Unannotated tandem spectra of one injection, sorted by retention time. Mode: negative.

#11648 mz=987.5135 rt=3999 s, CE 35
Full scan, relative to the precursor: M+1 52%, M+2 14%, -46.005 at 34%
558.4012	0.313
642.4290	0.326
669.6334	0.365
674.7635	0.437
742.6368	0.283
774.1500	0.682
795.2822	0.306
858.7731	0.525
882.5706	0.666
914.3126	0.236
942.7434	0.379
944.0149	0.384
957.8529	0.351
970.5302	1.000

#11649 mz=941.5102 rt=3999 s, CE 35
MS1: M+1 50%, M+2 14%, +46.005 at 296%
439.5078	0.105
441.5112	0.085
457.4052	0.073
509.4323	1.000
525.5319	0.271
537.5811	0.094
581.4567	0.280
597.4296	0.065
615.4547	0.200
733.5264	0.175
779.5834	0.103
795.5182	0.114
879.5670	0.251
923.5125	0.625

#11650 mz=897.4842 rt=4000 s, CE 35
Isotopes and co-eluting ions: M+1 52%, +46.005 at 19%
437.4798	0.114
457.4114	0.234
525.5947	0.841
571.3716	0.089
597.2501	0.321
615.5020	1.000
703.3761	0.257
716.4615	0.101
721.3820	0.110
747.6177	0.108
765.4971	0.563
835.5391	0.095
878.8575	0.131
879.5983	0.620

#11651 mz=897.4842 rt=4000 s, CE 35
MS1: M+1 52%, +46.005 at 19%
437.4487	0.246
457.4892	0.664
458.5492	0.167
525.4611	1.000
526.5579	0.434
597.3295	0.482
615.4820	0.997
616.4642	0.487
703.3314	0.204
747.7014	0.169
765.7003	0.772
766.7038	0.294
879.4709	0.962
880.6188	0.527

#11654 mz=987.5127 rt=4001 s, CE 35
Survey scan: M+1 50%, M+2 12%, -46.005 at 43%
303.2393	0.398
627.4954	0.617
647.6031	0.766
795.6257	0.292
832.6511	0.179
882.5176	0.360
942.3159	0.379
943.5453	1.000
951.4091	0.697
956.6270	0.794
965.2202	0.174
967.7036	0.581
969.7974	0.196
970.4744	0.200

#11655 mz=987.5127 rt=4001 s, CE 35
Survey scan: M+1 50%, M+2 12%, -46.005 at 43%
575.7059	0.430
628.5084	0.515
630.5869	0.630
635.4295	0.605
694.4752	0.509
746.6449	0.478
788.3933	0.810
829.7850	0.501
849.6266	0.514
872.4033	0.736
912.5243	0.710
952.5278	0.479
958.2823	1.000
969.7185	0.875

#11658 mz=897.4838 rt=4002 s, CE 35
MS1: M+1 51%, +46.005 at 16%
437.4293	0.239
457.4485	0.485
525.4888	0.992
526.5684	0.366
597.3740	0.400
598.5259	0.168
615.4399	1.000
616.4612	0.345
703.4009	0.265
747.4738	0.165
765.4653	0.618
766.5760	0.271
879.4783	0.749
880.4335	0.392

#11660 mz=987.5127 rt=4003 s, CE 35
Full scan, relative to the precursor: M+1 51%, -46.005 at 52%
292.1891	0.198
312.2931	0.277
363.4498	0.217
587.3616	0.271
608.7338	0.297
665.4533	0.345
793.5436	0.329
925.9049	0.194
942.7615	1.000
943.9453	0.601
956.8533	0.302
957.5525	0.226
967.3757	0.198
969.8666	0.310

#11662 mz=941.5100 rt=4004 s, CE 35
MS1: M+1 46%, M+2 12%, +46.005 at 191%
437.4149	0.132
439.5203	0.169
457.3383	0.209
509.5107	0.962
525.4183	0.452
581.3835	0.348
597.5184	0.111
599.5817	0.090
615.5132	0.311
717.5182	0.100
733.4952	0.263
795.5624	0.174
879.4942	0.421
923.4766	1.000

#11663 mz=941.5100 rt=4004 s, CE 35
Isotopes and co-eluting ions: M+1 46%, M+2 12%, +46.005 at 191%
439.4415	0.169
509.4529	1.000
510.5757	0.336
525.5164	0.329
526.5551	0.177
581.3552	0.271
615.5918	0.351
616.5084	0.170
733.4849	0.289
734.5657	0.182
879.4936	0.416
880.5773	0.333
923.5208	0.882
924.5439	0.598

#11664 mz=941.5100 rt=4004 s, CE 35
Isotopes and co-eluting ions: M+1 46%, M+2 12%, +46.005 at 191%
457.4244	0.107
458.5267	0.153
509.5112	0.220
510.5177	0.593
525.5048	0.127
526.4605	0.333
582.4091	0.168
615.6038	0.140
616.4515	0.294
734.4566	0.335
796.5859	0.200
880.4944	0.549
924.4977	1.000
925.5835	0.222

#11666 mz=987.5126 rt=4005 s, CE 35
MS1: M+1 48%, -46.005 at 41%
555.5785	0.153
627.3586	0.112
687.3091	0.071
719.1716	0.262
846.3291	0.117
943.5535	0.038
951.4801	1.000
959.1329	0.178
965.1042	0.072
967.6176	0.213
968.6702	0.280

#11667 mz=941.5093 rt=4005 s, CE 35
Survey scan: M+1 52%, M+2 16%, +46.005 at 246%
457.4620	0.160
509.4825	1.000
510.4641	0.326
525.4663	0.412
581.3770	0.300
615.4827	0.374
616.5456	0.159
733.4776	0.328
734.5662	0.165
795.4918	0.221
879.4548	0.449
880.4940	0.333
923.4767	0.919
924.4484	0.587

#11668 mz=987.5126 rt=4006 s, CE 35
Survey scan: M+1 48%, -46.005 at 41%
546.3693	0.504
619.6311	0.877
629.8054	0.427
677.2125	0.398
723.6144	0.409
789.1265	0.373
843.7950	0.432
908.6100	0.687
923.7479	0.586
927.4767	0.811
945.5974	1.000
954.1021	0.875
971.6085	0.713
974.5311	0.352

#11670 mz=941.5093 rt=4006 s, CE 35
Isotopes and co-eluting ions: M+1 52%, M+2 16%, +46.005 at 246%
438.4236	0.128
458.4366	0.123
509.4901	0.174
510.5492	0.388
526.4748	0.240
582.4297	0.134
598.4915	0.120
615.4504	0.130
616.4625	0.302
734.4814	0.302
796.5844	0.141
880.5070	0.467
924.5109	1.000
925.5715	0.274

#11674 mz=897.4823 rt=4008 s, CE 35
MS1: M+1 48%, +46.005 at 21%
438.4407	0.262
458.5122	0.464
525.4695	0.380
526.4719	0.999
598.4485	0.324
615.5477	0.374
616.4649	0.908
617.4970	0.282
704.5344	0.315
765.8434	0.224
766.5687	0.743
767.5751	0.280
880.4391	1.000
881.5014	0.282

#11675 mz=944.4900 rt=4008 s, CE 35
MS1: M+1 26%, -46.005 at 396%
457.9080	0.197
510.5820	0.370
511.6049	0.219
512.3876	0.188
580.7491	0.194
616.4547	0.192
618.7927	0.232
734.8675	0.305
735.6332	0.240
797.4516	0.262
798.3995	0.196
881.7038	0.409
925.4941	1.000
926.5749	0.589

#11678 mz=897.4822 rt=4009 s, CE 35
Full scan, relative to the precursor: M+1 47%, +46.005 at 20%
458.5016	0.283
525.3829	0.333
526.4287	0.762
598.5121	0.234
615.5563	0.308
616.5244	0.916
617.4935	0.266
704.5223	0.197
748.5783	0.157
766.6027	0.590
767.7454	0.199
836.4039	0.266
880.4683	1.000
881.5731	0.627

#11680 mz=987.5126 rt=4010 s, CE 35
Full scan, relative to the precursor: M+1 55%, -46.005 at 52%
508.2196	0.151
509.4794	0.604
533.6168	0.175
641.7591	0.187
654.6426	0.307
673.3490	0.127
808.5150	0.163
857.5021	1.000
929.5980	0.354
945.9847	0.199
966.0354	0.665
971.5442	0.607

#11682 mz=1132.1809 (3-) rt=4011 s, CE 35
1085.9362	0.215
1089.1476	0.199
1091.6104	0.203
1094.8242	0.284
1100.5533	0.661
1102.7975	0.197
1103.5323	0.253
1105.9666	0.344
1106.7533	0.556
1109.3103	0.192
1111.9561	1.000
1115.1228	0.727
1117.4502	0.258
1118.0566	0.883

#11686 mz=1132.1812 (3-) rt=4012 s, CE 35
1079.4727	0.173
1083.2194	0.195
1089.1115	0.322
1091.2578	0.255
1094.4548	0.522
1095.1781	0.171
1096.6948	0.260
1100.3369	0.848
1102.9072	0.171
1106.2200	1.000
1109.6324	0.397
1111.7546	0.942
1114.9919	0.513
1117.8003	0.984

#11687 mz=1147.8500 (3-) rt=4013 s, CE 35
1965.1622	0.170
1999.9802	1.000

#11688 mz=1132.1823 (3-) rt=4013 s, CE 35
1068.4902	0.160
1079.8219	0.117
1089.2632	0.212
1091.7958	0.111
1094.6189	0.245
1096.8804	0.165
1100.3730	1.000
1103.2671	0.177
1105.6736	0.143
1106.3989	0.195
1109.3057	0.134
1111.8169	0.483
1115.0576	0.248
1117.6746	0.343

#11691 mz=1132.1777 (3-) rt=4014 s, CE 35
1079.3350	0.185
1080.1362	0.179
1083.4233	0.324
1089.0023	0.198
1094.4487	0.263
1096.9659	0.128
1100.3051	0.453
1101.0493	0.266
1106.3606	0.619
1109.6610	0.404
1111.6626	0.856
1114.6875	0.217
1115.6573	0.215
1117.7437	1.000

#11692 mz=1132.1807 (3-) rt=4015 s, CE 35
1079.7369	0.178
1088.9066	0.238
1094.5771	0.441
1096.8268	0.157
1100.4445	1.000
1103.1249	0.236
1105.5880	0.289
1106.3239	0.856
1107.6505	0.117
1109.0309	0.160
1111.7139	0.819
1114.9968	0.544
1117.1968	0.130
1117.8687	0.457

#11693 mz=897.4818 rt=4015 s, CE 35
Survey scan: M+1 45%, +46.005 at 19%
525.4515	0.241
526.5182	0.626
527.4905	0.224
597.5068	0.159
598.4688	0.278
615.5356	0.322
616.4877	0.604
617.4988	0.345
704.4476	0.199
766.0158	0.288
766.7646	0.611
767.7047	0.358
880.4706	1.000
881.5114	0.582

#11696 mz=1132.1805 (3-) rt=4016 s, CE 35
1082.6090	0.163
1085.6230	0.296
1091.6711	0.528
1094.4462	0.774
1100.3024	0.780
1103.1691	0.433
1104.3459	0.165
1105.8967	0.394
1106.6158	1.000
1109.1676	0.400
1111.7777	0.996
1114.7666	0.418
1115.3751	0.315
1117.6273	0.917

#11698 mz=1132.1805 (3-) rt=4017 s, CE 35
1083.6978	0.238
1086.0658	0.172
1089.2712	0.361
1094.6150	0.496
1095.4700	0.210
1097.3740	0.144
1100.6503	0.826
1103.4722	0.237
1106.2092	0.595
1106.8860	0.290
1109.3350	0.205
1111.9286	0.722
1115.2360	0.442
1117.8788	1.000

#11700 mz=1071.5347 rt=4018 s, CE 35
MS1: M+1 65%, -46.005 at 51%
563.1130	0.105
577.6215	0.405
587.0557	0.151
730.6131	0.592
863.4503	0.297
875.4869	0.611
967.6146	1.000
983.8728	0.336
1009.3531	0.227
1028.6162	0.105
1034.0203	0.585
1041.8767	0.280
1049.2849	0.397
1053.3579	0.742

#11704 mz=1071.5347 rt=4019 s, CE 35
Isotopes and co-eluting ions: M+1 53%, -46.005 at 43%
639.3888	0.245
718.6213	0.270
729.4686	0.166
829.4673	0.148
842.4226	0.124
941.4065	0.389
944.5183	0.308
949.8657	0.449
955.7654	0.124
967.5197	1.000
1008.7109	0.232
1026.8617	0.117
1027.6079	0.583
1053.5813	0.410

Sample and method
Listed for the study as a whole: food metagenome, blank sample
Instrument: LTQ-FT (Thermo Fisher Scientific)
Sample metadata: food: Natto; organism: food metagenome
Study: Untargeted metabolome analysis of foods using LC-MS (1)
